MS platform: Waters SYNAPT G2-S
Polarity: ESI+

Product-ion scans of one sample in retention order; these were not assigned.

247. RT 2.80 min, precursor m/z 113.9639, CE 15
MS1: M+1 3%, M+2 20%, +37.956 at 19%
```
(102.820,100)
(104.076,77)
```

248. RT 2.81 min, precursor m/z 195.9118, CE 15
```
(67.936,59)
(110.973,89)
(112.951,51)
(112.990,100)
(113.965,57)
(119.085,57)
(120.948,66)
(121.953,51)
(149.909,66)
(156.974,71)
```

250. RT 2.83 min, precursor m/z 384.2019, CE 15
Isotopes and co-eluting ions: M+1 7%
```
(179.064,68)
(210.936,61)
(211.006,84)
(211.848,61)
(275.904,82)
(286.318,100)
(296.857,68)
(319.083,63)
(365.299,74)
(384.201,63)
```

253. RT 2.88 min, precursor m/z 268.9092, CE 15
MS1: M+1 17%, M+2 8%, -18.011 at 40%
```
(113.976,78)
(139.865,61)
(141.972,100)
(152.985,47)
(154.862,72)
(160.908,57)
(177.870,38)
(201.078,51)
(210.880,52)
(223.223,50)
```

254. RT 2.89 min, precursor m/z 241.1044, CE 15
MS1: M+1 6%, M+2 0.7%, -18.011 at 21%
```
(94.959,59)
(111.959,94)
(117.933,53)
(131.088,59)
(137.098,98)
(140.873,53)
(149.907,100)
(151.924,78)
(162.031,59)
(183.911,61)
```

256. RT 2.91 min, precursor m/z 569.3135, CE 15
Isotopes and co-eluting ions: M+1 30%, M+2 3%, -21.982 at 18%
```
(216.889,1)
(233.050,1)
(298.960,1)
(414.757,1)
(469.688,2)
(490.168,1)
(490.509,1)
(539.254,1)
(553.338,1)
(569.312,100)
```

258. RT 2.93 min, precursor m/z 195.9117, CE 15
```
(61.984,74)
(72.937,63)
(84.896,78)
(90.899,57)
(95.937,57)
(118.923,75)
(130.902,88)
(150.088,88)
(159.872,100)
(167.895,63)
```

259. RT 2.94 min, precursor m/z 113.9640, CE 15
```
(98.959,74)
(99.885,100)
(104.965,70)
```

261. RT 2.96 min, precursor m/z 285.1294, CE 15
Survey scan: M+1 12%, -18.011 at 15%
```
(156.890,21)
(183.117,11)
(192.907,11)
(193.870,12)
(202.018,11)
(202.903,14)
(209.868,35)
(209.873,100)
(227.885,23)
(246.972,13)
```

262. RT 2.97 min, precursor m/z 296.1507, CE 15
```
(139.009,41)
(150.916,55)
(153.023,77)
(163.995,41)
(167.914,42)
(195.035,100)
(205.074,45)
(209.874,45)
(258.843,38)
(290.291,94)
```

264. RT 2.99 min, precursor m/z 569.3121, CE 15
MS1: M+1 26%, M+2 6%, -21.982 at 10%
```
(525.855,1)
(569.312,100)
```

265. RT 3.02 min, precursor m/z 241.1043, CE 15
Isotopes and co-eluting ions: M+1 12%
```
(133.911,53)
(133.916,69)
(135.066,72)
(136.989,100)
(144.868,59)
(162.922,67)
(170.892,72)
(176.988,78)
(185.886,48)
(241.102,56)
```

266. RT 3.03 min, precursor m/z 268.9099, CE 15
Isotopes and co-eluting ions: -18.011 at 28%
```
(113.977,100)
(124.917,36)
(133.983,35)
(148.990,34)
(155.864,41)
(156.889,44)
(156.982,93)
(192.870,49)
(192.994,39)
(228.895,41)
```

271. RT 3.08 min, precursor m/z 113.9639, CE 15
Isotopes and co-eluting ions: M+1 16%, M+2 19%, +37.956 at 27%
```
(102.756,100)
```

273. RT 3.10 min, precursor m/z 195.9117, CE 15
```
(72.939,38)
(113.964,100)
(136.048,35)
(138.950,34)
(140.966,40)
(142.112,40)
(167.083,29)
(170.073,43)
(175.911,85)
(176.896,25)
```

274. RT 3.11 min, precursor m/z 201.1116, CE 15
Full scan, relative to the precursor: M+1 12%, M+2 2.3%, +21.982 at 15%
```
(73.065,100)
(79.055,27)
(81.003,29)
(97.961,33)
(130.067,73)
(134.979,37)
(145.072,38)
(150.914,29)
(189.101,31)
```

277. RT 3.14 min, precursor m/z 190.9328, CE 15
```
(118.925,29)
(123.970,31)
(132.903,100)
(133.928,29)
(135.045,25)
(147.081,43)
(150.913,46)
(151.898,57)
(161.107,22)
(182.076,29)
```

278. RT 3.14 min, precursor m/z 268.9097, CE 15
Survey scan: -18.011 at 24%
```
(111.984,80)
(132.904,65)
(133.098,50)
(149.905,65)
(158.891,50)
(168.992,67)
(195.914,100)
(199.942,50)
(203.087,50)
(210.878,58)
```

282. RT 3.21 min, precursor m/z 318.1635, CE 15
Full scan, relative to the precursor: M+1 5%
```
(76.933,53)
(94.128,52)
(132.904,51)
(174.028,46)
(191.037,44)
(232.939,100)
(233.829,49)
(279.212,47)
(296.838,53)
(308.672,46)
```

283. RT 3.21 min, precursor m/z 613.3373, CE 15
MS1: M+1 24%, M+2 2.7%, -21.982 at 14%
```
(288.842,1)
(368.707,1)
(393.660,1)
(443.828,1)
(497.684,1)
(516.112,1)
(549.491,1)
(563.790,1)
(600.845,1)
(613.337,100)
```

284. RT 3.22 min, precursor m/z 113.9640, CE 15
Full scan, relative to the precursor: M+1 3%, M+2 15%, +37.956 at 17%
```
(80.412,100)
```

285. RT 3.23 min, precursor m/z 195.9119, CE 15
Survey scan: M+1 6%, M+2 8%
```
(72.939,85)
(113.965,46)
(116.978,58)
(120.953,100)
(139.005,55)
(140.068,55)
(153.069,98)
```

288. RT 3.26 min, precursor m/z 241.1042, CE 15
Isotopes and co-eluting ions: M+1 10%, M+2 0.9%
```
(55.984,68)
(58.040,69)
(97.905,53)
(123.909,62)
(139.001,52)
(142.973,57)
(154.814,91)
(155.123,100)
(172.938,59)
(191.207,74)
```

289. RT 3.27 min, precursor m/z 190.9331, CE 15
```
(103.056,31)
(107.051,100)
(120.082,55)
(129.065,35)
(132.901,64)
(135.043,91)
(143.166,89)
(147.993,51)
(148.998,58)
(189.068,35)
```

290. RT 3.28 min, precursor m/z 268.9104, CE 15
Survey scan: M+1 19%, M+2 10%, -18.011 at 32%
```
(100.914,56)
(120.952,58)
(124.969,100)
(143.103,80)
(149.908,83)
(150.912,58)
(155.861,58)
(160.148,84)
(210.880,67)
(249.174,64)
```

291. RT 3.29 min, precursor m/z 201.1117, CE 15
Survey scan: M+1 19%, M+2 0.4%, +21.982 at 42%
```
(117.003,72)
(117.931,93)
(117.960,82)
(127.054,83)
(132.862,55)
(140.928,100)
```

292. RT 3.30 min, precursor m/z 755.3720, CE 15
```
(305.092,67)
(338.705,44)
(338.813,52)
(628.328,77)
(645.106,44)
(710.350,97)
(717.368,100)
(750.637,85)
(751.111,68)
(755.367,65)
```

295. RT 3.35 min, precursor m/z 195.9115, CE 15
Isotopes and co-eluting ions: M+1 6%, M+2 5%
```
(106.993,40)
(109.065,70)
(109.982,49)
(113.960,51)
(116.977,51)
(119.933,41)
(120.954,100)
(125.859,43)
(157.031,95)
(165.926,42)
```

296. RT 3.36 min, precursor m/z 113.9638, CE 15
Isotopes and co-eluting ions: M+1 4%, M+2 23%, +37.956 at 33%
```
(71.243,100)
```

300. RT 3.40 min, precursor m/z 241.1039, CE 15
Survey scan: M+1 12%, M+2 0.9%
```
(84.905,73)
(118.014,58)
(129.053,65)
(159.919,84)
(174.922,76)
(197.132,60)
(203.217,100)
(221.910,73)
(229.801,75)
(231.820,84)
```

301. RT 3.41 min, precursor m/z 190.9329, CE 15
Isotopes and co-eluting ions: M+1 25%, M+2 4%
```
(60.067,36)
(99.970,34)
(105.034,100)
(110.070,50)
(112.957,34)
(135.046,38)
(150.916,57)
(165.042,57)
(175.097,36)
(180.966,68)
```

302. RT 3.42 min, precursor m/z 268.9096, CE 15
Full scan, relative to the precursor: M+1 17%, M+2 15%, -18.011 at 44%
```
(91.053,55)
(132.906,41)
(133.903,45)
(134.059,44)
(136.079,43)
(137.963,45)
(150.913,60)
(164.925,42)
(165.068,100)
(254.002,39)
```

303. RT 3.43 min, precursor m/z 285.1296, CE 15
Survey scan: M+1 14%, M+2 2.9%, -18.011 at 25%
```
(111.892,7)
(117.936,7)
(180.063,7)
(180.923,10)
(192.871,9)
(209.872,100)
(210.873,12)
(211.878,9)
(227.880,18)
(277.219,9)
```

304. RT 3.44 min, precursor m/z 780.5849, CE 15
```
(185.046,86)
(340.238,88)
(374.069,100)
(492.265,67)
(570.726,75)
(675.852,75)
(678.863,63)
(696.606,71)
(757.349,78)
(777.904,73)
```

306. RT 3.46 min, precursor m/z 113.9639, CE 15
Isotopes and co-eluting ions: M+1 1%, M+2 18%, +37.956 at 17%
```
(69.013,41)
(91.009,58)
(92.946,88)
(94.119,100)
(99.113,62)
(99.138,56)
(106.938,46)
```

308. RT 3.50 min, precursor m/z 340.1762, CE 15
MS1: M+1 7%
```
(160.886,76)
(176.987,69)
(216.827,55)
(217.046,100)
(217.835,67)
(217.866,71)
(254.867,67)
(280.850,62)
(289.035,83)
(317.395,57)
```

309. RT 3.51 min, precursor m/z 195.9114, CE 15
```
(78.952,60)
(113.966,76)
(115.938,60)
(115.961,60)
(120.955,100)
(138.950,56)
```

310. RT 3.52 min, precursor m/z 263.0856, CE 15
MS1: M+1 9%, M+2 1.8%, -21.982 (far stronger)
```
(116.936,43)
(132.906,100)
(133.915,38)
(151.077,61)
(151.921,52)
(152.923,40)
(156.892,72)
(165.904,32)
(180.909,34)
(212.883,48)
```

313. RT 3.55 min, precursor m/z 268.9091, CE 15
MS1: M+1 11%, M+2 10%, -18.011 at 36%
```
(115.932,100)
(124.879,53)
(132.902,82)
(136.060,69)
(182.853,57)
(202.120,71)
(208.108,51)
(210.889,55)
(211.215,96)
(222.172,59)
```

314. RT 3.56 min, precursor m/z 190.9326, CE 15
```
(72.938,60)
(107.048,100)
(132.904,71)
(136.048,52)
(149.018,67)
```

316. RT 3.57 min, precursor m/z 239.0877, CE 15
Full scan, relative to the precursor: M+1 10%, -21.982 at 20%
```
(133.911,38)
(139.889,51)
(150.906,100)
(151.925,39)
(153.915,76)
(159.092,43)
(169.913,65)
(169.933,47)
(190.929,71)
(197.926,44)
```

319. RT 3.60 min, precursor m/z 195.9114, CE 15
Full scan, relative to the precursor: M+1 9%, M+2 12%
```
(116.976,37)
(118.923,100)
(120.985,32)
(121.952,88)
(126.063,33)
(136.017,49)
(136.046,33)
(154.115,35)
(156.896,39)
(177.030,44)
```

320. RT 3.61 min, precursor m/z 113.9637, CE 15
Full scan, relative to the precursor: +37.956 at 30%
```
(91.053,100)
```

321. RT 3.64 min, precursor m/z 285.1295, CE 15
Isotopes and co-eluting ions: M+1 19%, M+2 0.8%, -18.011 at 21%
```
(155.860,22)
(192.870,32)
(198.022,12)
(208.891,12)
(209.872,100)
(210.882,23)
(211.867,14)
(227.887,36)
(245.901,16)
(250.896,12)
```

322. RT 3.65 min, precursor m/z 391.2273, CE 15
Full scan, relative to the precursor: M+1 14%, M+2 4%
```
(83.050,11)
(149.025,12)
(150.917,9)
(218.830,13)
(275.309,10)
(303.822,9)
(321.022,11)
(325.786,8)
(331.797,8)
(391.228,100)
```

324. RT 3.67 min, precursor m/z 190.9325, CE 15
```
(70.934,91)
(95.032,83)
(100.960,63)
(129.934,100)
(132.902,78)
(135.045,76)
(139.963,78)
(154.137,57)
(184.863,57)
(186.784,61)
```

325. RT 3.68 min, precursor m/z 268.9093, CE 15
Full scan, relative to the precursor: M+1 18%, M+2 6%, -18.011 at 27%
```
(61.917,34)
(139.866,25)
(155.861,31)
(172.077,24)
(195.909,27)
(199.883,41)
(199.929,27)
(210.881,100)
(228.894,52)
(264.801,28)
```

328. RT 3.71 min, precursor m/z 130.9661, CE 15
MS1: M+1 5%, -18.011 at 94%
```
(77.016,83)
(101.025,100)
(119.957,83)
```

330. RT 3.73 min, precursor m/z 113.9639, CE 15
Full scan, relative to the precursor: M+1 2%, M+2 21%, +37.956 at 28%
```
(50.003,37)
(51.977,49)
(74.930,42)
(76.978,46)
(90.942,66)
(92.907,49)
(96.095,56)
(98.068,66)
(100.101,100)
```

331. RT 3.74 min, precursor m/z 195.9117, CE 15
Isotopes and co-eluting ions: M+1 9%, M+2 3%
```
(72.937,49)
(105.070,48)
(108.961,73)
(113.964,100)
(116.928,31)
(120.952,47)
(121.949,51)
(129.064,37)
(156.974,57)
(181.100,43)
```

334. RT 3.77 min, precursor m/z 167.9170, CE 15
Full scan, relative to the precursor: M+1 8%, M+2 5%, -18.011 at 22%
```
(72.936,80)
(84.960,100)
(86.096,65)
(99.970,59)
(112.955,31)
```

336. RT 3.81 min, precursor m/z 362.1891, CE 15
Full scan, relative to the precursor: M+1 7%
```
(133.059,39)
(148.940,32)
(173.787,39)
(236.936,27)
(316.774,35)
(317.278,30)
(328.845,30)
(333.287,30)
(343.204,30)
(362.191,100)
```

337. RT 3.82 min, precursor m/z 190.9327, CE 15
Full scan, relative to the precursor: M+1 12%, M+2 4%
```
(96.962,40)
(104.960,53)
(107.050,57)
(119.016,57)
(130.004,100)
(134.907,31)
(135.043,80)
(176.072,37)
```

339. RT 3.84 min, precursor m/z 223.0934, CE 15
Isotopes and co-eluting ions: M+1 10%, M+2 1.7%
```
(96.937,100)
(128.053,73)
(133.913,100)
(137.075,51)
(140.873,49)
(140.961,49)
(148.919,51)
(149.906,86)
(167.086,65)
(172.860,49)
```

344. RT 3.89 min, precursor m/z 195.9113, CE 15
```
(72.965,59)
(120.955,89)
(121.951,37)
(132.083,30)
(136.051,100)
(153.072,30)
(157.960,85)
(174.970,59)
(175.145,28)
```

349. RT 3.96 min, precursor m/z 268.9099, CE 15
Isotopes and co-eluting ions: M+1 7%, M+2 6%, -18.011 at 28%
```
(125.906,56)
(147.961,56)
(156.889,61)
(190.875,52)
(192.870,42)
(199.106,47)
(206.029,40)
(210.879,42)
(228.890,100)
(235.862,60)
```

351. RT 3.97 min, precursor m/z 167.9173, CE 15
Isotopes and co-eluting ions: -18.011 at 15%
```
(72.939,38)
(84.960,100)
```

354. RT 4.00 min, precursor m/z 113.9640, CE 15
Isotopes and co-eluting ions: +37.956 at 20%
```
(51.013,74)
(67.965,64)
(81.971,32)
(83.935,32)
(96.044,43)
(99.892,61)
(100.033,34)
(100.941,100)
(105.887,57)
(105.908,38)
```

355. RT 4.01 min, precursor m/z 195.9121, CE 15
```
(60.986,46)
(72.941,100)
(104.871,60)
(105.070,43)
(113.962,32)
(127.900,47)
(155.972,40)
(168.018,36)
```

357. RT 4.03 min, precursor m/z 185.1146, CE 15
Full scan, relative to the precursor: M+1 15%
```
(97.968,23)
(115.052,23)
(130.988,40)
(133.077,66)
(144.080,34)
(146.008,100)
(146.990,34)
```

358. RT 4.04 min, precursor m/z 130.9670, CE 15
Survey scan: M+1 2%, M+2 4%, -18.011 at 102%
```
(98.961,100)
```

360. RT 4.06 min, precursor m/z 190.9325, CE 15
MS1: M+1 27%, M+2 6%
```
(52.971,70)
(55.061,48)
(57.936,42)
(121.984,88)
(123.019,40)
(124.846,45)
(132.904,62)
(162.936,90)
(170.823,100)
(182.840,43)
```

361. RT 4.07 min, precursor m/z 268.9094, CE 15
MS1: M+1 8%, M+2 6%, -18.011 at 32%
```
(72.939,47)
(122.976,45)
(182.937,100)
(183.032,94)
(192.881,49)
(204.895,57)
(210.877,90)
(210.881,83)
(236.922,65)
(246.068,45)
```

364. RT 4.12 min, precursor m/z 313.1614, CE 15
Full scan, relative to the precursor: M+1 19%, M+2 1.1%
```
(105.069,36)
(128.048,30)
(191.918,36)
(199.874,30)
(201.823,44)
(211.864,33)
(211.873,84)
(271.082,35)
(313.158,70)
(313.165,100)
```

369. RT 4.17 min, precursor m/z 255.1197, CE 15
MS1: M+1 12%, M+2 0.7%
```
(115.963,34)
(132.969,34)
(139.862,100)
(146.932,40)
(150.914,46)
(180.894,46)
(198.930,54)
(198.935,52)
(215.883,58)
(216.939,67)
```

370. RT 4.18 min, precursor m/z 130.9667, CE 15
```
(100.958,100)
```

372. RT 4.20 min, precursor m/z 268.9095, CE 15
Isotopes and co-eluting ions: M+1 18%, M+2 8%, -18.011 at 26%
```
(73.937,37)
(128.857,35)
(132.902,100)
(170.903,34)
(201.862,32)
(209.869,33)
(210.882,32)
(214.113,45)
(226.895,35)
(233.872,36)
```

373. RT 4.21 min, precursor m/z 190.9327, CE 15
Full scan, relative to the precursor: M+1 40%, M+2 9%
```
(80.050,44)
(103.078,67)
(107.049,34)
(111.887,36)
(112.956,33)
(132.904,100)
(135.952,81)
(161.955,88)
(170.050,41)
(172.148,33)
```

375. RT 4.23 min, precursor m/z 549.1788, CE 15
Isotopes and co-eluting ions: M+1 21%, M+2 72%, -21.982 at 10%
```
(241.146,2)
(331.171,3)
(347.163,3)
(349.413,1)
(363.121,2)
(389.170,2)
(477.222,2)
(513.204,18)
(515.198,7)
(549.183,100)
```

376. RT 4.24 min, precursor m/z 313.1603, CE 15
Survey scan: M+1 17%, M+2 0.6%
```
(112.899,100)
(127.884,49)
(151.863,58)
(210.050,76)
(211.880,57)
(211.921,45)
(212.877,69)
(213.819,47)
(249.896,49)
(300.146,45)
```

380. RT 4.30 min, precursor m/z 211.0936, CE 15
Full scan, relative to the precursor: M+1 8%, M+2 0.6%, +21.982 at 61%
```
(81.951,35)
(96.962,77)
(96.973,44)
(97.972,100)
(114.059,38)
(120.955,37)
(124.989,33)
(138.965,48)
(172.131,50)
(195.913,46)
```

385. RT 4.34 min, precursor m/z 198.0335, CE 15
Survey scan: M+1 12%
```
(72.937,67)
(89.941,76)
(109.981,83)
(110.976,100)
(118.921,81)
(129.037,94)
(130.986,100)
(139.011,89)
(186.868,81)
(188.812,64)
```

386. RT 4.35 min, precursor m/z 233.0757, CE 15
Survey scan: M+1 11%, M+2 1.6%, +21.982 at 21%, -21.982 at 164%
```
(131.915,10)
(132.904,100)
(133.913,27)
(149.905,20)
(150.915,37)
(159.106,8)
(173.931,11)
(177.899,7)
(182.056,20)
(213.929,8)
```

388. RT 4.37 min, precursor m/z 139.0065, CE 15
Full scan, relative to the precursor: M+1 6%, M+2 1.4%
```
(96.960,61)
(98.963,100)
(110.739,57)
```

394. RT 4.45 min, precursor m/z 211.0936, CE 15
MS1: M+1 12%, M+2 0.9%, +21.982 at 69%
```
(93.028,76)
(97.969,46)
(99.944,49)
(116.948,100)
(133.009,54)
(139.007,85)
(142.980,59)
(151.066,51)
(152.982,78)
(177.002,63)
```

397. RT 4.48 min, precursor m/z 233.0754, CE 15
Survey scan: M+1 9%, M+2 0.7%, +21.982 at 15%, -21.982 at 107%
```
(131.921,24)
(132.905,100)
(133.913,58)
(149.903,21)
(149.909,57)
(149.983,27)
(150.912,85)
(153.023,28)
(167.919,39)
(194.867,31)
```

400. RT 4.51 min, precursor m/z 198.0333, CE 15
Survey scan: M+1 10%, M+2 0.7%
```
(90.948,100)
(96.962,39)
(102.984,30)
(109.984,68)
(120.954,81)
(126.903,39)
(128.063,49)
(141.899,65)
(141.970,35)
(195.034,32)
```

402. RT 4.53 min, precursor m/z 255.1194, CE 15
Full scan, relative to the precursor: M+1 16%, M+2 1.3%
```
(133.912,55)
(149.889,47)
(149.908,34)
(155.861,65)
(172.862,45)
(185.774,39)
(195.070,49)
(198.931,99)
(225.990,71)
(255.121,100)
```

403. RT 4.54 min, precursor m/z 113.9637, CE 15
```
(108.446,100)
```

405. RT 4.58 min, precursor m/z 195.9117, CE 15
```
(72.938,72)
(74.096,52)
(83.058,95)
(95.976,49)
(107.085,75)
(111.892,72)
(113.965,100)
(117.933,56)
(117.958,46)
(179.989,65)
```

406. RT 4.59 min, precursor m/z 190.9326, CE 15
```
(91.053,33)
(100.932,31)
(106.065,53)
(130.908,53)
(132.905,100)
(135.013,36)
(159.868,33)
(162.105,29)
```

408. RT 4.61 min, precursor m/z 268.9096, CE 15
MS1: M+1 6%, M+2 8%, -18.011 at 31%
```
(85.953,58)
(99.126,55)
(141.967,55)
(159.089,100)
(160.076,65)
(160.894,58)
(178.871,52)
(198.931,68)
(199.170,89)
(210.883,54)
```

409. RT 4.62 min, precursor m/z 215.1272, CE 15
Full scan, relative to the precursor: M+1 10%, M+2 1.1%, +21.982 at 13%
```
(83.050,72)
(88.979,83)
(101.058,65)
(120.996,70)
(130.064,85)
(132.903,52)
(136.935,100)
(139.865,67)
(175.120,59)
(210.881,76)
```

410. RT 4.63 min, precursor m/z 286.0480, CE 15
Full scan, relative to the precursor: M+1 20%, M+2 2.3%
```
(123.014,34)
(181.862,13)
(188.869,12)
(190.920,12)
(209.871,100)
(209.877,31)
(227.887,16)
(229.884,11)
(232.836,12)
(243.880,11)
```

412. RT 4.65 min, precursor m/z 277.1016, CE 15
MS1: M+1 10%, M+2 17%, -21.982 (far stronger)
```
(131.140,37)
(132.904,65)
(133.908,42)
(133.914,56)
(151.921,88)
(154.900,65)
(167.917,69)
(198.931,35)
(201.049,100)
(219.056,34)
```

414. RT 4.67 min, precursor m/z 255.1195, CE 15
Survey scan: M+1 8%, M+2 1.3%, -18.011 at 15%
```
(84.110,46)
(132.903,33)
(139.866,51)
(146.038,32)
(149.912,46)
(176.181,36)
(177.021,38)
(198.930,100)
(208.187,36)
(215.918,53)
```

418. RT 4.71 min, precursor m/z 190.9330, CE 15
```
(91.053,100)
(98.942,41)
(107.051,51)
(112.955,59)
(113.965,38)
(118.066,70)
(132.906,41)
(135.044,57)
(153.022,62)
(174.184,51)
```

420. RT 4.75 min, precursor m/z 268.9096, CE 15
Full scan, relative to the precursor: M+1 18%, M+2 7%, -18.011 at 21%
```
(81.930,55)
(112.901,54)
(135.053,53)
(147.082,100)
(193.901,72)
(194.194,55)
(207.083,88)
(214.008,58)
(219.106,54)
(237.111,71)
```

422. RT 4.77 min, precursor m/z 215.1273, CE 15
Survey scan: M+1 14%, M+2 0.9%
```
(56.943,51)
(56.964,100)
(83.085,88)
(118.920,91)
(131.963,71)
(153.126,91)
(155.914,74)
(167.806,71)
(182.083,69)
```

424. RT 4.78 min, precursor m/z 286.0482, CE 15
```
(157.898,21)
(170.059,9)
(188.877,9)
(192.872,12)
(209.869,37)
(209.874,100)
(210.251,11)
(210.872,13)
(227.882,11)
(228.889,12)
```

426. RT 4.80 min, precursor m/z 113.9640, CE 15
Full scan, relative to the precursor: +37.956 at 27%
```
(57.992,71)
(77.961,55)
(79.019,100)
(88.081,50)
(111.142,76)
```

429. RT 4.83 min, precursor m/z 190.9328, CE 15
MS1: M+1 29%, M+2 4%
```
(74.015,85)
(107.047,48)
(114.905,78)
(115.939,35)
(116.913,35)
(132.900,32)
(132.906,44)
(133.905,41)
(153.939,37)
(153.949,100)
```

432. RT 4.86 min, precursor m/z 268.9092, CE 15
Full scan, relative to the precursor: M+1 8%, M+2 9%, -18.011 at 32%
```
(108.054,71)
(131.988,71)
(136.942,62)
(141.146,71)
(148.922,100)
(162.167,67)
(173.870,59)
(208.862,88)
(247.904,76)
(263.110,97)
```

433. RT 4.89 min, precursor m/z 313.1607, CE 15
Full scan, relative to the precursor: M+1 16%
```
(124.970,52)
(198.865,98)
(209.870,68)
(209.877,59)
(210.874,81)
(213.878,100)
(214.987,62)
(220.862,56)
(253.898,92)
(313.160,65)
```

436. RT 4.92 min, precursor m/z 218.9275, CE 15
```
(119.085,54)
(133.911,64)
(134.075,50)
(138.965,100)
(139.005,52)
(151.919,43)
(152.934,43)
(156.976,48)
(175.030,78)
(203.842,44)
```

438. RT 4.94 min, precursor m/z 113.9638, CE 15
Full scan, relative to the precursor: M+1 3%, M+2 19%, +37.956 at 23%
```
(51.071,76)
(52.017,57)
(57.892,36)
(68.979,62)
(72.068,49)
(75.908,70)
(76.043,57)
(92.974,40)
(93.905,100)
(97.853,40)
```

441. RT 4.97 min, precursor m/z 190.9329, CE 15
```
(71.941,29)
(98.963,63)
(107.051,96)
(129.904,39)
(130.908,53)
(135.044,100)
(149.904,35)
(150.914,69)
(182.021,43)
```

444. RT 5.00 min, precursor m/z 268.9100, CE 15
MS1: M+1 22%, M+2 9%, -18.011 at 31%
```
(101.997,51)
(132.902,100)
(132.921,50)
(137.890,53)
(148.926,70)
(151.050,73)
(193.088,50)
(200.874,85)
(210.880,52)
(227.880,58)
```

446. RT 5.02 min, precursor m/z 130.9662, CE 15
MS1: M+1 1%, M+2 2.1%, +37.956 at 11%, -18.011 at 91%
```
(100.957,47)
(119.961,100)
```

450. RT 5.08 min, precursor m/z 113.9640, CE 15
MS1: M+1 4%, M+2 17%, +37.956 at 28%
```
(64.949,84)
(72.902,63)
(83.099,68)
(104.951,37)
(109.014,100)
```

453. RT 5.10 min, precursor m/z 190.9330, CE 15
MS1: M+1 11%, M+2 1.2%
```
(94.032,33)
(97.968,40)
(107.049,33)
(112.955,72)
(126.018,37)
(132.905,100)
(135.048,60)
(150.912,40)
(156.079,34)
(178.883,56)
```

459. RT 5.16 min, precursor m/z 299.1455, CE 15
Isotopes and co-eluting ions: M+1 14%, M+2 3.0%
```
(115.054,78)
(129.067,53)
(189.868,68)
(197.947,74)
(211.889,100)
(212.838,54)
(229.877,57)
(240.912,48)
(290.842,61)
(299.145,100)
```

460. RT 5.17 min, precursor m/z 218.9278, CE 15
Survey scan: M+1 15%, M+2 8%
```
(71.930,47)
(115.056,75)
(118.921,100)
(129.066,59)
(132.902,74)
(136.937,70)
(151.939,47)
(178.947,49)
(204.082,52)
(217.081,54)
```

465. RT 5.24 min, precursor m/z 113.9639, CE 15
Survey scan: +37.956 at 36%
```
(72.991,100)
```

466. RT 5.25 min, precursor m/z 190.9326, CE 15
```
(88.963,100)
(107.049,36)
(132.902,71)
(143.087,42)
(144.042,24)
(152.018,82)
(153.018,20)
(153.023,33)
(165.068,26)
```

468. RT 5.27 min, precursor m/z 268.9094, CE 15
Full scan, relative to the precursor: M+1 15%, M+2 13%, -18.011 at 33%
```
(63.947,70)
(69.892,62)
(109.002,68)
(122.834,82)
(132.904,69)
(139.863,61)
(144.926,80)
(220.080,56)
(229.040,63)
(245.190,100)
```

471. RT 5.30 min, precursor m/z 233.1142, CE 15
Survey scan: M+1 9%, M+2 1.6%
```
(72.935,7)
(130.907,15)
(132.903,100)
(133.911,24)
(149.903,8)
(149.908,16)
(150.915,28)
(151.922,36)
(154.969,10)
(167.915,12)
```

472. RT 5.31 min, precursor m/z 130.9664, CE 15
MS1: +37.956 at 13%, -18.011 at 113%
```
(74.937,60)
(79.785,58)
(97.953,58)
(115.965,85)
(129.377,100)
```

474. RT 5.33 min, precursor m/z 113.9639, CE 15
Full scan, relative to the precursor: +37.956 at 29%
```
(67.040,69)
(67.889,100)
(78.939,84)
(99.057,81)
```

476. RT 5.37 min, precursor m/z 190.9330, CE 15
```
(96.960,23)
(107.049,100)
(134.893,28)
(144.867,20)
(150.916,23)
(151.915,15)
(160.940,21)
(182.916,30)
```

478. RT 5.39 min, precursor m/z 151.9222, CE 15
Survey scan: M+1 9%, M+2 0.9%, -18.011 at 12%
```
(72.938,100)
(111.968,59)
```

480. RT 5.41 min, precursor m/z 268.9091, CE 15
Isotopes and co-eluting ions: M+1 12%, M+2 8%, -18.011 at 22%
```
(71.955,57)
(84.971,51)
(150.916,47)
(155.864,42)
(157.889,41)
(209.798,38)
(210.880,100)
(235.857,47)
(252.952,39)
(255.786,46)
```

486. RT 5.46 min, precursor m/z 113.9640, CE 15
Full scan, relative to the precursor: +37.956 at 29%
```
(52.070,96)
(80.917,85)
(101.865,96)
(107.908,100)
```

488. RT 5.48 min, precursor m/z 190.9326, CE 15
```
(107.050,52)
(110.923,62)
(132.901,65)
(132.907,45)
(146.108,43)
(150.986,67)
(162.128,55)
(178.100,100)
```

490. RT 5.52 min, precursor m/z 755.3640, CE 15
```
(134.047,86)
(139.123,62)
(221.075,57)
(630.303,83)
(655.681,100)
(693.872,80)
(701.576,95)
(733.680,60)
(746.852,91)
(748.029,96)
```

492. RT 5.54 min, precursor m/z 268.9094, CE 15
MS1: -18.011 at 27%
```
(95.019,76)
(98.039,80)
(130.851,98)
(130.870,89)
(132.906,72)
(155.801,67)
(190.005,76)
(206.163,100)
(210.882,67)
(242.046,72)
```

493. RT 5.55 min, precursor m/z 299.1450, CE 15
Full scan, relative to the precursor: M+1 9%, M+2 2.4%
```
(157.933,26)
(175.867,28)
(179.910,28)
(193.880,38)
(201.882,37)
(207.875,22)
(221.840,25)
(253.084,25)
(295.260,46)
(299.144,100)
```

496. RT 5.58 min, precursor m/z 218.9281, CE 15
```
(65.039,67)
(94.900,27)
(115.056,46)
(116.063,36)
(120.955,100)
(132.903,44)
(133.906,42)
(136.932,88)
(144.071,57)
(150.969,52)
```
